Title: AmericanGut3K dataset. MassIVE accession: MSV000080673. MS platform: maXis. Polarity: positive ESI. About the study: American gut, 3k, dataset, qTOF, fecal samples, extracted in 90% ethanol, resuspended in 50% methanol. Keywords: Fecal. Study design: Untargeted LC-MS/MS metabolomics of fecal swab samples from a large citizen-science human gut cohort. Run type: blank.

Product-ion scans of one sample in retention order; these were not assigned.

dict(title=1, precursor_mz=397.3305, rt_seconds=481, mass=[99.0873,101.1033,119.0860,224.7861,240.1276,285.1742,295.1817,354.2924,355.3001,379.3051,381.3208,394.1988,395.3217,397.3263], intensity=[8.1,8.9,8.4,11.1,7.3,8.6,7.6,14.2,8.1,14.2,11.1,7.8,12.2,100.0])

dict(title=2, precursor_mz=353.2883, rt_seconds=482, mass=[75.0251,77.0047,99.0639,101.0415,113.0779,117.0729,131.0870,147.0844,295.2870,313.2914,314.2975,331.3038,332.3058,353.2851], intensity=[11.1,9.8,14.4,6.7,13.1,6.1,4.8,7.7,5.3,42.9,6.5,100.0,15.6,77.4])

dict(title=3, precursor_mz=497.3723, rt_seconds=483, mass=[121.0152,153.0045,171.1397,180.9828,212.1631,244.1330,466.3788,475.4016,481.0716,481.3575,494.8239,495.3392,495.3962,495.5731], intensity=[37.6,37.6,37.6,41.2,42.3,35.3,38.8,51.8,47.0,50.6,37.6,63.5,41.2,100.0])

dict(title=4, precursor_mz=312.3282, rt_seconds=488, mass=[97.1002,114.0918,139.1033,141.0183,173.0961,177.1627,197.2257,215.1748,231.1363,239.2401,266.2135,296.2640,310.2378,312.3286], intensity=[8.3,8.3,9.5,8.9,7.7,8.9,10.4,8.9,8.3,8.9,9.5,11.0,10.7,100.0])

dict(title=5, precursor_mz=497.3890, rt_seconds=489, mass=[87.0439,111.0481,137.0060,153.0962,159.1110,171.0116,313.7485,335.6835,362.3096,475.4092,494.5638,495.3643,495.5632,497.3819], intensity=[15.8,10.6,10.9,15.5,10.9,19.8,12.5,11.2,10.6,23.1,20.1,11.5,23.4,100.0])

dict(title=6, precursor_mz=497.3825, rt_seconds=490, mass=[93.0687,95.0509,99.0725,119.0910,138.0077,178.1200,225.1229,404.4654,475.4014,477.4020,479.3368,494.5616,495.5570,497.3802], intensity=[5.4,6.3,6.1,5.5,5.2,5.0,5.2,5.4,7.8,9.9,5.7,10.1,5.7,100.0])

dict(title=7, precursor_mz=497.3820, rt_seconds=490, mass=[87.0450,137.0121,199.1148,212.2501,223.1135,353.2942,377.2066,378.2025,475.4216,477.3924,478.4178,494.5703,495.5707,497.3864], intensity=[8.6,10.8,8.3,9.3,7.4,7.6,9.3,11.0,8.8,8.6,7.8,13.7,9.8,100.0])

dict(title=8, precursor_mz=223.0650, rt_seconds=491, mass=[103.0749,123.1207,129.0279,149.1297,155.0190,165.0503,178.1257,187.9657,200.9724,207.0283,208.0324,209.0136,210.0080,223.0620], intensity=[22.9,37.7,16.9,51.4,19.1,25.7,15.8,12.0,32.8,61.8,34.4,36.6,14.8,100.0])

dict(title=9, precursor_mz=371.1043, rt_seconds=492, mass=[91.0485,102.0430,196.9798,209.0382,266.9956,283.2590,285.0079,311.2976,312.3037,352.0323,355.0714,356.0723,357.0767,369.3526], intensity=[11.7,9.8,11.4,10.2,19.0,11.7,32.1,13.0,9.2,10.5,100.0,32.1,16.2,12.7])

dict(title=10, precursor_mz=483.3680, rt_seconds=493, mass=[84.0832,87.0361,123.1239,137.1266,175.1318,199.0821,221.1551,233.1560,281.2791,312.2993,333.2279,465.3025,481.3488,483.3679], intensity=[5.1,5.6,6.6,6.9,5.6,5.6,5.2,6.6,5.4,4.9,6.4,6.4,6.9,100.0])

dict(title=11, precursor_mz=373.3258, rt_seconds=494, mass=[141.1254,143.0877,147.0639,171.0125,237.1253,273.1682,285.2730,303.0327,326.3388,331.2902,355.2802,355.3194,356.1566,373.3233], intensity=[6.0,6.5,4.8,4.8,6.0,5.2,6.0,5.4,6.0,5.0,4.8,11.3,6.1,100.0])

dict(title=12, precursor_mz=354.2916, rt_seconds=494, mass=[75.0283,77.0055,99.0609,101.0430,113.0778,131.0882,147.0858,149.0982,295.2844,313.2937,314.2943,331.3033,332.3055,349.3132], intensity=[4.6,10.9,7.5,8.3,4.2,3.7,5.3,3.8,3.5,21.4,5.0,100.0,26.6,3.9])

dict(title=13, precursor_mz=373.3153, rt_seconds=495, mass=[107.0843,179.9653,247.0801,247.2234,267.2787,267.9937,268.2701,287.0049,341.3015,355.0681,355.3142,371.2421,371.2906,371.3292], intensity=[60.0,54.5,54.5,98.1,100.0,94.5,80.0,100.0,76.3,67.3,96.4,76.3,63.6,87.3])

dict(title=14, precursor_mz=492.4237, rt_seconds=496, mass=[121.0125,137.0076,153.0028,205.1093,219.1329,239.1058,293.1949,339.1008,391.2924,457.3846,459.3897,475.3239,475.4010,476.4086], intensity=[34.8,8.6,12.2,9.6,9.9,8.9,10.3,11.6,10.6,23.2,10.9,14.6,100.0,36.7])

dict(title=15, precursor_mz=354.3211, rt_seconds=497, mass=[75.0256,77.0043,97.0471,99.0620,113.0779,115.0573,117.0735,131.0886,295.2773,313.2905,314.2971,331.3020,332.3067,354.3191], intensity=[29.3,20.5,8.3,31.2,26.5,9.3,26.2,17.7,8.0,32.3,10.4,100.0,25.4,69.1])

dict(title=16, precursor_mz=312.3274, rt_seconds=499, mass=[83.0846,88.0736,124.1105,137.0599,137.1369,185.9616,201.2066,266.2848,294.2256,295.1538,295.2491,296.2286,310.3120,312.3291], intensity=[4.3,4.0,4.5,4.5,3.5,3.5,3.8,4.3,3.8,4.3,6.1,4.3,4.5,100.0])

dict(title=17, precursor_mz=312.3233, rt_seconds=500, mass=[105.0339,109.1015,123.0792,130.1228,139.1132,143.0899,180.9617,201.0956,227.1072,237.1136,268.2684,293.9366,296.2289,312.3250], intensity=[3.6,4.2,3.4,4.9,3.0,3.6,4.7,3.8,4.0,4.2,4.9,3.2,4.3,100.0])

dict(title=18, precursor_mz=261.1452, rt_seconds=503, mass=[132.0558,141.0720,231.0221,232.0278], intensity=[69.2,71.8,87.1,100.0])

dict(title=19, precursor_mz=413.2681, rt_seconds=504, mass=[167.1120,175.1505,207.0168,292.9290,301.1407,326.0719,338.3308,393.2308,393.3677,394.3443,395.3605,411.3514,413.2696], intensity=[11.2,6.1,6.5,7.8,15.0,8.2,5.8,8.2,8.8,7.8,9.2,17.0,100.0])

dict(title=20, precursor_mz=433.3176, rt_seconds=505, mass=[164.9863,179.0012,180.0016,180.9828,194.9963,195.9929,196.9761,197.0115,198.9921,210.9925,213.0064,229.0018,249.0716,281.1091], intensity=[57.4,100.0,27.9,68.8,70.9,27.9,18.5,49.5,34.8,26.1,55.9,60.1,15.3,17.4])

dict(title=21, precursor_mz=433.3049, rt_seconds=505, mass=[164.9842,179.0011,180.9816,194.9959,195.9965,196.9818,197.0089,198.0122,210.9924,213.0079,214.9871,229.0035,281.1090,433.2991], intensity=[7.3,21.9,6.5,19.6,6.5,5.5,15.3,4.9,8.4,7.7,5.9,8.6,5.5,100.0])

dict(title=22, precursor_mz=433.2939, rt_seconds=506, mass=[164.9847,179.0003,180.9787,182.9962,194.9957,197.0125,198.9910,213.0072,214.0114,214.9854,228.9975,267.0932,281.1104,433.2989], intensity=[15.0,28.9,7.5,5.4,28.2,21.3,9.6,15.5,5.2,7.5,6.6,5.9,7.2,100.0])

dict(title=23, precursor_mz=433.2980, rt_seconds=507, mass=[98.9840,164.9866,179.0006,180.0001,180.9802,194.9955,196.9776,197.0132,198.9913,210.9904,213.0043,229.0003,230.0030,433.2975], intensity=[6.0,9.3,32.6,9.2,11.9,26.2,6.7,13.7,8.1,9.2,14.2,11.7,6.4,100.0])

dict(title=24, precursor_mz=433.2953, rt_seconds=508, mass=[164.9833,165.9850,179.0005,180.0007,180.9827,181.9801,194.9962,197.0126,198.9902,213.0072,229.0025,229.9989,267.0892,433.2993], intensity=[10.2,4.8,28.6,5.1,19.0,5.1,22.8,26.8,13.2,13.7,7.2,5.3,6.5,100.0])

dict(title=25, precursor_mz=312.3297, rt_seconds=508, mass=[87.0608,91.0542,97.1074,127.0663,141.1318,153.1627,200.8563,213.0914,270.2755,297.3298,305.9173,310.2552,310.3162,312.3262], intensity=[4.0,5.2,6.6,4.7,6.8,7.7,4.9,6.1,4.2,4.7,6.1,7.7,5.6,100.0])

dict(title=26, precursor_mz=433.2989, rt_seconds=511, mass=[164.9863,165.9846,179.0014,180.9816,194.9958,195.9964,197.0122,198.9898,210.9894,213.0059,214.9870,229.0010,281.1012,433.2982], intensity=[24.3,7.4,54.8,21.5,43.1,10.0,27.0,12.3,8.5,20.1,11.1,13.8,5.6,100.0])

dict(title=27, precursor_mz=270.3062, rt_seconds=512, mass=[83.0867,85.1015,97.1012,98.1051,169.1004,178.1643,217.8573,251.1944,252.2077,253.0064,268.7758], intensity=[30.7,100.0,32.3,48.4,29.0,33.9,48.4,56.5,29.0,33.9,32.3])

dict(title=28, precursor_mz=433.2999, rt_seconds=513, mass=[164.9848,179.0007,180.0027,180.9824,194.9955,196.9777,197.0118,198.9903,210.9917,213.0078,214.9859,229.0008,281.1047,433.2981], intensity=[16.2,31.1,7.7,13.5,26.9,7.1,19.7,5.7,6.7,14.3,7.5,8.7,6.2,100.0])

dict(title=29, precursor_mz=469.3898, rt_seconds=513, mass=[145.1028,158.9715,162.9057,180.1351,187.1567,199.0468,204.0851,205.1058,230.1162,384.7318,466.5370,467.0174,467.3512,469.3889], intensity=[4.8,4.6,5.5,6.1,4.6,5.9,4.4,5.5,4.4,4.4,10.0,5.0,6.5,100.0])

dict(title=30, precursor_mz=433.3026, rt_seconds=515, mass=[164.9870,179.0022,180.9804,182.9989,194.9976,196.9793,197.0117,210.9934,213.0059,214.9865,229.0027,267.0876,283.0869,433.2992], intensity=[12.9,29.2,12.6,3.7,20.3,4.4,18.1,6.2,11.7,3.8,10.6,4.5,4.1,100.0])

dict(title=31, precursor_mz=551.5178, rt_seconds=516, mass=[103.0755,280.2631,281.2988,282.2779,283.2816,295.2758,296.2592,297.2593,299.3088,313.2826,509.4176,535.5231,549.4928,551.5153], intensity=[5.3,20.6,7.9,51.7,16.5,5.6,41.5,5.5,14.5,8.2,6.5,34.0,5.5,100.0])

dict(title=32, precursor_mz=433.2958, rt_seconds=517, mass=[164.9861,165.9853,179.0016,180.0020,180.9790,194.9956,196.9769,197.0121,198.9910,210.9897,213.0063,229.0021,267.0901,433.2983], intensity=[19.7,7.8,45.4,13.5,19.3,36.1,9.4,21.7,15.1,15.0,30.5,21.5,8.3,100.0])

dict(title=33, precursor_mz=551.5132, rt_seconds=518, mass=[117.0858,190.8982,280.2667,281.2855,282.2773,283.2847,295.2814,296.2600,297.2593,299.3084,313.2776,341.3196,535.5157,551.5130], intensity=[8.8,9.3,8.2,14.5,100.0,14.7,17.3,88.2,18.1,18.1,9.0,7.8,19.2,98.9])

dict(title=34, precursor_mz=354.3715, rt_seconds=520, mass=[101.1204,125.1334,128.1006,129.0666,131.1236,185.1523,195.1201,219.0849,282.2670,284.2945,322.3039,335.2865,338.3420,352.3482], intensity=[32.6,30.4,43.5,21.7,26.1,50.0,32.6,26.1,22.8,77.2,27.2,23.9,100.0,44.6])

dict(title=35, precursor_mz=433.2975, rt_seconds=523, mass=[164.9864,179.0015,180.0018,180.9808,194.9967,197.0133,198.9909,210.9928,213.0065,214.9875,229.0026,249.0772,281.1057,433.2992], intensity=[22.8,31.5,8.3,15.0,24.1,16.0,8.8,7.6,10.6,7.3,7.8,4.8,6.7,100.0])

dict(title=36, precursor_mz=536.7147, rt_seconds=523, mass=[81.0314,117.0902,124.0932,175.1112,175.1342,176.1397,186.1254,195.1482,198.8195,233.1797,282.2757,283.2650,299.0649,371.1035], intensity=[23.8,100.0,13.1,20.3,24.4,15.0,33.4,22.5,15.0,25.3,47.8,15.6,14.1,14.1])

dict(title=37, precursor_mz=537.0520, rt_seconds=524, mass=[81.0319,117.0900,166.1276,175.1347,186.1239,215.1458,233.1750,244.1637,281.2972,282.2798,283.2879,299.3063,498.2850,535.3188], intensity=[14.0,100.0,15.7,75.9,46.4,17.4,46.2,22.6,29.2,46.7,13.8,17.9,14.2,15.5])

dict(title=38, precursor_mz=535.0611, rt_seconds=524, mass=[81.0309,117.0920,121.0134,146.1109,175.1335,176.1414,186.1288,224.1703,233.1733,282.2780,283.2834,331.7333,389.2521,532.3844], intensity=[32.4,100.0,13.0,20.9,30.5,21.9,33.3,12.7,52.1,40.9,16.2,15.2,13.0,19.7])

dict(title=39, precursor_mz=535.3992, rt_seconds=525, mass=[81.0317,87.0448,108.0894,117.0898,118.0956,146.1144,175.1337,215.1447,233.1776,251.0493,251.1880,262.1945,282.2844,533.4017], intensity=[39.7,15.1,15.8,100.0,16.1,18.4,77.9,28.6,23.6,18.7,16.4,25.2,40.8,21.0])

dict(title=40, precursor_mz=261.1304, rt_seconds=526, mass=[162.0639,261.1293], intensity=[3.4,100.0])

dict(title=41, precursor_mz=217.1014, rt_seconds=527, mass=[90.9764,95.0854,105.0689,131.0851,131.9297,154.0630,168.9822,201.0726,217.1040], intensity=[6.7,8.6,7.6,8.0,7.0,9.9,5.4,8.9,100.0])

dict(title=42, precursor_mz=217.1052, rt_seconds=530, mass=[90.9789,217.1065], intensity=[4.5,100.0])

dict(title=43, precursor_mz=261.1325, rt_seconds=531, mass=[122.0588,147.0724,261.1296], intensity=[7.8,6.5,100.0])

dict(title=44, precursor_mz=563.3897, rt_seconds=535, mass=[81.0327,117.0923,157.1207,175.1314,176.1378,186.1245,215.1469,233.1776,273.1896,282.2779,302.2122,310.3111,447.2903,561.3276], intensity=[36.8,95.9,27.5,45.6,24.3,52.3,50.6,45.9,29.0,44.4,52.3,52.3,26.3,100.0])

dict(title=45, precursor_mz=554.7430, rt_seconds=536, mass=[81.0320,87.0449,117.0908,137.1056,146.1109,175.1323,186.1214,215.1430,233.1740,244.1680,280.2608,282.2793,283.2792,552.5146], intensity=[15.0,23.6,100.0,15.8,16.2,73.4,25.3,20.4,74.3,38.5,13.2,18.0,14.6,12.5])

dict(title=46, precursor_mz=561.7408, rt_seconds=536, mass=[81.0304,101.0961,117.0899,175.1337,186.1233,215.1446,233.1729,282.2793,291.2137,302.2090,310.3110,349.2620,409.2696,559.3820], intensity=[23.4,19.7,100.0,68.6,50.8,32.8,28.1,35.1,22.1,38.8,37.5,21.7,23.7,62.5])

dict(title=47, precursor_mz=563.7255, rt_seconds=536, mass=[81.0311,117.0917,175.1338,186.1244,215.1452,233.1770,244.1673,273.1863,282.2820,291.2139,310.3128,389.2531,560.3857,561.3254], intensity=[20.3,100.0,60.9,23.9,48.1,18.5,30.8,27.5,29.2,14.1,26.6,15.1,19.2,40.5])

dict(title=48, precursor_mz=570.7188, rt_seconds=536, mass=[81.0287,87.0419,89.0610,115.0745,117.0935,177.1066,186.1201,273.1863,284.2858,291.2140,305.2029,313.2005,371.2476,570.7221], intensity=[9.2,15.4,7.5,6.3,8.9,6.6,8.0,14.6,6.1,6.0,6.9,7.6,6.6,100.0])

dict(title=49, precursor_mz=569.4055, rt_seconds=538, mass=[108.0585,117.0913,121.1063,175.1283,186.1302,215.1496,233.1783,244.1672,247.8286,305.8724,310.3138,311.3191,331.2245,566.5605], intensity=[20.6,100.0,20.6,40.8,24.1,40.8,37.7,26.1,20.6,28.4,26.1,26.1,24.9,27.2])

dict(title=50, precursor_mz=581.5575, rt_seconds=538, mass=[279.2833,280.2629,282.2797,297.2896,299.3031,308.2934,309.3012,535.5190,536.5193,558.0168,563.5543,579.3633,579.5435,581.5662], intensity=[22.9,39.6,100.0,18.5,44.9,28.7,22.6,39.0,20.5,18.2,28.4,24.3,25.2,33.1])

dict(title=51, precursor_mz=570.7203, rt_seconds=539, mass=[81.0316,117.0904,139.0707,175.1333,186.1216,215.1427,248.1576,267.1830,282.2780,302.7104,553.4412,553.6506,560.4977,570.7229], intensity=[18.7,26.3,6.7,16.6,14.1,10.8,7.0,7.1,7.9,7.0,9.2,7.1,6.4,100.0])

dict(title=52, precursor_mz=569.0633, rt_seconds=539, mass=[81.0317,117.0910,121.0140,145.0867,151.0604,175.1310,186.1263,233.1736,244.1641,247.8301,283.2843,310.3080,488.8466,513.8696], intensity=[48.8,80.8,29.6,28.8,30.4,100.0,41.6,33.6,60.0,58.4,67.2,76.0,31.2,35.2])

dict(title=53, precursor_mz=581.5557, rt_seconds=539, mass=[280.2631,281.2938,282.2775,283.2811,299.3083,308.2953,324.2912,325.3088,535.5252,536.5258,558.0175,563.5438,579.5533,581.5504], intensity=[56.9,16.4,100.0,22.2,15.7,57.1,28.0,20.3,26.1,17.6,14.3,13.9,32.9,21.3])

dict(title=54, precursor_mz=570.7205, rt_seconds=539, mass=[87.0464,117.0926,166.1259,175.1330,186.1236,227.2020,233.1756,244.1668,273.1983,302.2077,331.2239,371.2309,389.2477,570.7188], intensity=[8.1,24.6,7.6,29.2,24.9,7.6,15.3,17.0,7.6,7.6,12.7,13.3,11.0,100.0])

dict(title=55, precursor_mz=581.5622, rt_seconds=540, mass=[117.0913,280.2653,281.2982,282.2809,283.2848,299.3057,308.2996,309.3001,323.3088,324.2905,325.3138,535.5309,563.5392,579.5490], intensity=[26.3,32.0,14.6,100.0,24.0,25.4,51.5,19.2,13.3,32.0,23.6,19.2,30.7,20.8])

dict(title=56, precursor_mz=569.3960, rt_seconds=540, mass=[81.0320,117.0915,137.1091,157.1234,175.1344,186.1272,233.1770,247.8354,267.1720,286.8633,310.3112,331.2120,545.3652,564.3872], intensity=[26.4,100.0,18.8,22.6,40.2,29.9,30.3,21.8,29.1,29.1,24.5,16.5,19.5,17.6])

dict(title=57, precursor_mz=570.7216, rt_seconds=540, mass=[81.0331,101.0940,115.0766,117.0907,175.1326,233.1748,267.1743,298.2501,371.2191,429.2751,516.8530,553.4408,568.5715,570.7155], intensity=[13.6,15.5,23.6,63.2,32.9,31.7,17.4,15.5,13.6,11.9,11.7,11.7,12.4,100.0])

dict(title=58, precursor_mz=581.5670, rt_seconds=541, mass=[279.2889,280.2674,282.2801,299.3028,308.2988,310.3060,323.3043,324.2923,510.3112,535.5276,536.5278,563.5487,579.5397,581.5643], intensity=[13.7,28.5,100.0,13.3,18.7,15.4,17.4,20.0,13.9,14.3,18.3,23.0,45.7,39.8])

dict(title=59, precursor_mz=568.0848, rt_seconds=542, mass=[99.0801,117.0904,157.1196,175.1293,233.1756,273.1845,282.2789,283.2932,299.2962,310.3126,367.2704,389.2564,565.3470,565.5649], intensity=[17.8,100.0,24.1,44.7,30.0,20.6,44.7,27.7,20.9,68.8,22.1,20.2,34.8,71.5])

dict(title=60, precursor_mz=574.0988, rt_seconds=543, mass=[81.0309,117.0919,118.0946,157.1042,175.1301,195.8041,224.9886,233.1773,273.1850,349.2618,545.3694,570.7152,572.0269,572.4061], intensity=[20.6,100.0,22.6,23.3,21.6,22.9,27.6,39.9,30.6,25.2,25.6,43.2,27.2,19.3])

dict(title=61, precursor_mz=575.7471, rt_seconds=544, mass=[87.0433,117.0904,146.1111,175.1335,186.1222,215.1453,233.1751,240.9817,282.2801,296.2548,324.2889,327.0815,341.3092,573.3818], intensity=[22.4,100.0,14.7,47.5,22.2,22.8,30.7,12.4,20.5,12.2,43.2,12.7,14.5,16.0])

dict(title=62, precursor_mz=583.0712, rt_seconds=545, mass=[81.0311,117.0907,175.1345,233.1782,280.2625,282.2777,283.2809,296.2562,299.3094,324.2902,327.3412,563.5497,580.5485,581.5607], intensity=[40.0,100.0,57.8,51.3,51.6,85.0,30.6,35.9,45.9,52.5,27.8,27.2,58.1,42.8])

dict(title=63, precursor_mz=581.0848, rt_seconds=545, mass=[81.0315,117.0921,175.1312,186.1234,233.1782,273.1822,280.2639,281.2627,282.2804,302.2103,310.3101,324.2915,563.5407,579.5431], intensity=[47.4,72.8,46.2,28.7,24.1,25.6,35.3,31.1,85.0,25.8,44.9,85.2,24.3,100.0])

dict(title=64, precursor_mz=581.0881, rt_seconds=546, mass=[81.0303,117.0918,175.1322,244.1696,280.2638,282.2809,296.2550,297.2939,310.3069,311.3079,323.3000,324.2898,563.5588,579.5467], intensity=[35.5,69.2,67.2,30.6,60.3,77.4,28.1,19.5,45.7,22.2,19.7,39.3,22.8,100.0])

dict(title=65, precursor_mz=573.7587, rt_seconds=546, mass=[81.0319,87.0418,115.0720,117.0915,175.1345,186.1239,204.1527,215.1448,233.1795,273.1845,313.1977,570.7203,571.0558,571.3922], intensity=[13.1,14.4,14.9,100.0,86.2,19.0,13.1,24.8,36.6,12.2,16.3,20.5,17.5,23.3])

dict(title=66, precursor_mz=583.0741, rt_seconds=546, mass=[81.0314,117.0903,175.1319,186.1223,215.1451,244.1665,247.8315,273.1854,280.2628,282.2803,302.2063,310.3099,579.5492,580.5505], intensity=[54.2,100.0,36.9,41.8,38.8,63.7,46.5,46.1,43.7,81.8,34.8,61.2,54.2,58.2])

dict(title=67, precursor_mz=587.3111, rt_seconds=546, mass=[81.0310,117.0919,175.1308,186.1227,244.1685,247.8309,389.2477,419.1257,475.1913,476.1814,496.8238,531.2473,532.2521,558.0126], intensity=[92.4,38.7,89.4,100.0,31.6,49.7,31.6,34.2,62.8,26.1,29.6,71.8,57.8,64.3])

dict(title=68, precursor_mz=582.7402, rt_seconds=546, mass=[117.0906,175.1337,186.1256,215.1441,233.1721,273.1873,280.2618,282.2827,310.3133,324.2913,558.0126,563.5457,579.5552,580.5526], intensity=[100.0,57.6,48.4,52.9,35.4,38.4,33.2,72.6,90.3,33.2,30.4,31.7,82.0,58.1])

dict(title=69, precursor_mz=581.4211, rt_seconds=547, mass=[81.0313,117.0909,175.1322,233.1766,273.1867,280.2655,281.2828,282.2804,296.2574,308.2938,310.3097,324.2929,563.5505,579.5467], intensity=[32.3,60.4,27.5,49.3,31.6,32.7,20.4,76.0,32.3,23.8,42.6,33.5,27.2,100.0])

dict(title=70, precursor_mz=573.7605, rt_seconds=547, mass=[117.0913,118.0938,175.1329,186.1237,204.1549,215.1456,216.1503,233.1753,262.1954,291.2166,389.2572,545.3647,571.0493,571.3870], intensity=[100.0,7.8,47.8,11.7,18.5,12.4,10.4,42.4,8.0,15.3,11.4,9.1,10.2,12.2])

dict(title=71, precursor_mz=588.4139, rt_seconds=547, mass=[81.0313,117.0920,157.1037,175.1339,176.1382,186.1199,244.1609,286.8585,302.2090,429.2823,505.3462,531.2407,558.0136,586.0439], intensity=[45.6,75.3,27.0,49.8,50.2,47.1,52.1,30.8,49.8,28.1,29.7,100.0,62.4,50.2])

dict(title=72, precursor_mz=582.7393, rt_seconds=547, mass=[81.0325,117.0904,175.1323,186.1251,215.1449,233.1746,244.1646,273.1896,282.2773,296.2617,310.3144,563.5555,579.5490,580.5526], intensity=[31.0,100.0,51.6,43.7,42.6,23.9,29.4,32.3,37.5,22.9,37.9,23.7,71.0,39.7])

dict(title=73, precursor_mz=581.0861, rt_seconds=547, mass=[81.0318,117.0907,175.1326,186.1222,215.1446,233.1775,244.1638,273.1907,282.2810,296.2581,302.2076,310.3124,324.2866,579.5478], intensity=[26.1,98.8,57.4,53.3,36.8,31.7,25.6,28.1,58.4,37.6,29.5,67.5,42.6,100.0])

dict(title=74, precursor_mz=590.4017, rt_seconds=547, mass=[81.0307,117.0908,175.1330,186.1238,215.1463,233.1733,247.8292,273.1911,310.3078,355.0745,429.2864,447.2878,588.4064,590.4023], intensity=[11.3,17.5,18.3,14.8,8.5,22.6,11.5,14.7,13.3,7.5,11.1,11.8,8.6,100.0])

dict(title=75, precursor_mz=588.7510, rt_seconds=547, mass=[81.0314,117.0916,175.1345,186.1259,193.7748,233.1741,291.2176,302.2090,351.2318,447.2976,476.1909,531.2536,558.0021,586.0461], intensity=[78.8,100.0,67.7,61.6,38.4,85.4,34.4,30.8,33.3,38.4,30.8,62.1,32.3,74.8])

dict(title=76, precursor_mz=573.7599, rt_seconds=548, mass=[81.0310,108.0831,115.0744,117.0922,146.1133,157.1225,159.1369,175.1326,176.1377,186.1223,204.1595,215.1467,233.1749,291.2170], intensity=[11.7,10.7,12.9,100.0,11.8,11.3,12.6,72.2,11.8,33.7,17.1,22.4,47.4,10.3])

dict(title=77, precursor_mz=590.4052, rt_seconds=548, mass=[81.0306,99.0809,115.0744,117.0933,175.1329,186.1262,215.1459,233.1745,244.1665,291.2141,310.3122,313.1957,419.1294,587.3017], intensity=[81.2,49.1,27.5,100.0,29.8,53.2,35.8,44.5,44.0,52.7,63.3,30.7,42.2,33.0])

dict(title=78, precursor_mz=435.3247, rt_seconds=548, mass=[98.9831,164.9850,165.0527,173.0936,178.9953,194.9978,197.0147,206.2036,210.9868,243.1666,316.2342,407.3321,433.2953,435.3265], intensity=[100.0,10.0,10.3,11.6,15.6,14.6,10.3,11.3,10.0,10.0,10.0,10.0,28.6,52.5])

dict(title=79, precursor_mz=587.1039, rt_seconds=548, mass=[81.0318,117.0916,118.0947,157.1029,175.1308,186.1235,215.1432,233.1730,244.1652,247.8302,267.1800,273.1860,531.2498,558.0078], intensity=[71.0,100.0,38.4,54.3,80.8,71.0,44.9,43.3,46.1,32.3,31.0,60.0,34.3,31.0])

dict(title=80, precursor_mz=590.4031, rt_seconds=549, mass=[81.0307,101.0959,117.0898,175.1341,186.1233,215.1436,233.1739,244.1629,247.8308,248.1661,273.1828,291.2181,458.3057,590.3995], intensity=[15.8,5.7,37.9,22.5,31.3,15.0,15.7,7.8,13.5,6.4,6.1,8.9,5.8,100.0])

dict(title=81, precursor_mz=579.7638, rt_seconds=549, mass=[81.0316,117.0905,157.1090,175.1315,215.1489,273.1908,282.2814,291.2215,296.2568,310.3109,311.3135,324.2903,371.2415,563.5588], intensity=[25.6,100.0,19.1,34.9,30.2,27.2,58.4,20.4,33.2,46.1,32.1,50.2,19.6,27.4])

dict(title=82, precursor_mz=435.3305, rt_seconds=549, mass=[86.1059,98.9837,99.9765,119.0866,159.1170,162.9679,178.9986,194.9948,219.1748,319.2216,379.2650,414.3099,433.3537,435.3248], intensity=[7.7,100.0,7.3,9.0,7.3,7.3,11.5,12.8,9.9,7.7,9.0,8.1,10.1,23.6])

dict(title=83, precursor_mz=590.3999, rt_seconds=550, mass=[117.0902,157.1038,175.1334,186.1247,215.1457,233.1738,244.1675,247.8309,291.2154,302.2173,310.3073,371.2439,429.2787,590.4002], intensity=[22.0,5.3,16.0,18.8,22.5,15.2,12.5,10.7,8.7,8.5,7.6,9.7,9.7,100.0])

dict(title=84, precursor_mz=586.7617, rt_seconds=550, mass=[81.0299,115.0747,117.0921,175.1367,186.1230,215.1459,233.1740,244.1658,247.8291,267.1841,273.1931,331.2130,389.2462,558.0112], intensity=[40.2,27.7,100.0,47.6,38.3,33.0,30.3,23.7,22.6,22.3,27.7,26.6,24.7,40.2])

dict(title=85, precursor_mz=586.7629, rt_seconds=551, mass=[81.0318,99.0807,117.0907,157.1037,175.1317,186.1255,215.1426,233.1720,244.1680,247.8303,267.1773,291.2105,302.2095,558.0195], intensity=[37.8,24.2,100.0,40.9,68.7,73.4,60.1,35.8,30.1,30.9,24.6,18.9,19.7,32.5])

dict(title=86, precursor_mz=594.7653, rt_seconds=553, mass=[117.0917,137.1041,157.1058,175.1340,178.9972,190.9012,226.0570,233.1723,249.0753,310.3119,311.1917,327.3342,433.2910,434.2910], intensity=[32.5,14.1,29.2,19.8,14.4,14.4,14.4,16.4,14.1,100.0,14.4,14.1,31.5,26.9])

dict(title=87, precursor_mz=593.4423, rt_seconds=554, mass=[117.0905,157.1031,175.1344,186.1257,197.0080,233.1745,291.2125,310.3111,311.3114,433.3009,590.0689,590.4022,590.7338,591.0692], intensity=[81.9,23.1,70.1,38.8,25.1,26.0,30.2,27.2,19.2,38.2,100.0,93.8,54.7,29.3])

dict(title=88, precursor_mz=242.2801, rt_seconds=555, mass=[85.0995,86.0988,97.0667,113.1392,134.9587,155.1758,163.1485,188.1121,189.1635], intensity=[100.0,27.5,22.0,35.8,27.5,16.5,22.0,22.9,22.0])

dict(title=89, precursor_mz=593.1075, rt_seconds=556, mass=[99.0813,117.0905,157.1047,175.1342,186.1222,197.0139,215.1462,233.1721,310.3065,429.2883,590.0680,590.4083,590.7391,591.4052], intensity=[26.0,100.0,18.1,72.4,22.6,16.5,16.5,25.6,17.7,16.7,67.0,35.1,34.4,22.6])

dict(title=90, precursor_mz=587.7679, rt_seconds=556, mass=[117.0901,137.1088,146.1134,175.1307,186.1272,195.1489,204.1554,215.1451,233.1759,244.1666,273.1855,465.3384,558.0170,586.0521], intensity=[93.6,16.2,22.6,100.0,26.1,20.4,15.2,15.7,69.4,30.1,20.4,12.2,21.1,33.6])

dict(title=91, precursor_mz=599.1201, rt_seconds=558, mass=[81.0317,87.0437,115.0740,117.0910,164.9854,175.1313,176.1316,178.9982,186.1262,197.0099,215.1426,233.1775,371.2384,390.2499], intensity=[50.2,17.4,22.9,100.0,17.6,67.1,22.1,34.9,34.3,16.3,20.0,42.4,17.4,16.3])
